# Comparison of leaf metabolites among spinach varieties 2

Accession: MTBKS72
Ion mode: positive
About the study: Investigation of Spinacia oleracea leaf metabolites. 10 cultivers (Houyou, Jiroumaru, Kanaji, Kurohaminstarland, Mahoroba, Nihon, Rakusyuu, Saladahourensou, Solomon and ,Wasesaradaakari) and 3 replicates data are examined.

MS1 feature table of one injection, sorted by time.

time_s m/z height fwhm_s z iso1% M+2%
1246 394.861 2.8e4 12 - - -
1246 215.842 1.7e4 60 - - -
1246 269.806 1.4e4 41 - - -
1246 614.206 1.4e4 17 - - -
1248 789.703 3.1e4 13 - - -
1248 1105.566 2.4e4 10 - - -
1248 368.536 1.9e4 6 - - -
1248 1139.650 1.4e4 43 - - -
1248 376.033 1.0e4 48 - - -
1250 921.320 2.0e4 17 - - -
1254 789.755 3.7e4 15 - - -
1254 552.836 3.5e4 16 - - -
1254 614.256 3.4e4 8 - - -
1254 502.576 1.9e4 11 - - -
1254 215.844 1.3e4 29 - - -
1256 396.209 3.7e4 8 - - -
1256 921.375 2.8e4 14 - - -
1256 236.185 2.2e4 54 - - -
1256 179.867 1.2e4 37 - - -
1258 552.820 3.7e4 25 - - -
1258 789.734 3.2e4 35 - - -
1258 541.282 3.2e4 29 - - -
1258 460.684 2.2e4 22 - - -
1258 368.554 1.4e4 22 - - -
1258 215.840 1.3e4 47 - - -
1258 154.174 1.1e4 37 - - -
1258 223.521 1.0e4 66 - - -
1260 1105.610 2.9e4 20 - - -
1260 1381.991 2.8e4 22 - - -
1260 921.351 2.7e4 22 - - -
1260 425.249 2.3e4 24 - - -
1260 345.515 1.3e4 33 - - -
1262 394.884 3.2e4 20 - - -
1262 425.260 2.8e4 16 - - -
1262 502.578 2.6e4 22 - - -
1262 460.698 2.5e4 14 - - -
1262 471.150 2.4e4 10 - - -
1262 539.592 1.7e4 46 - - -
1262 269.799 1.7e4 82 - - -
1262 691.062 1.0e4 14 - - -
1268 614.243 3.6e4 12 - - -
1268 502.563 2.3e4 41 - - -
1272 614.230 2.8e4 16 - - -
1272 789.719 2.5e4 14 - - -
1272 1105.585 2.3e4 12 - - -
1272 394.871 1.8e4 12 - - -
1272 425.244 1.7e4 10 - - -
1272 502.550 1.4e4 17 - - -
1272 460.674 1.3e4 36 - - -
1272 266.233 1.1e4 45 - - -
1274 236.184 2.2e4 31 - - -
1274 460.690 1.4e4 24 - - -
1274 381.036 1.3e4 59 - - -
1277 614.266 3.6e4 6 - - -
1277 394.890 2.0e4 13 - - -
1277 502.585 1.9e4 11 - - -
1277 611.287 1.7e4 155 - - -
1277 425.263 1.3e4 10 - - -
1277 368.562 1.1e4 13 - - -
1279 921.366 2.4e4 8 - - -
1279 345.521 1.1e4 39 - - -
1281 552.835 3.5e4 15 - - -
1281 789.750 3.5e4 13 - - -
1281 460.694 2.3e4 20 - - -
1281 502.578 2.2e4 15 - - -
1281 359.729 1.4e4 58 - - -
1283 502.589 1.9e4 14 - - -
1283 198.186 1.2e4 11 - - -
1283 142.098 1.1e4 24 - - -
1285 215.843 1.4e4 35 - - -
1287 614.225 1.1e4 14 - - -
1287 345.524 1.1e4 13 - - -
1291 1381.988 2.6e4 25 - - -
1291 921.348 2.5e4 27 - - -
1291 1293.034 1.4e4 8 - - -
1293 789.699 3.6e4 12 - - -
1293 394.858 3.3e4 10 - - -
1293 460.666 2.6e4 10 - - -
1293 921.304 2.6e4 14 - - -
1293 376.033 1.1e4 31 - - -
1293 223.522 1.1e4 19 - - -
1295 872.282 1.9e4 8 - - -
1295 357.158 1.4e4 12 - - -
1295 394.867 1.3e4 22 - - -
1297 541.281 3.4e4 37 - - -
1297 614.233 3.0e4 19 - - -
1297 368.545 1.5e4 14 - - -
1299 610.272 1.9e4 12 - - -
1301 502.563 3.2e4 59 - - -
1301 394.875 3.1e4 29 - - -
1301 958.170 2.7e4 6 - - -
1301 345.515 1.1e4 12 - - -
1301 266.233 1.1e4 39 - - -
1303 551.352 1.7e4 29 - - -
1303 359.729 1.5e4 15 - - -
1303 1105.643 1.3e4 17 - - -
1303 179.870 1.1e4 13 - - -
1303 154.174 1.1e4 11 - - -
1305 539.588 1.7e4 19 - - -
1305 539.613 1.5e4 23 - - -
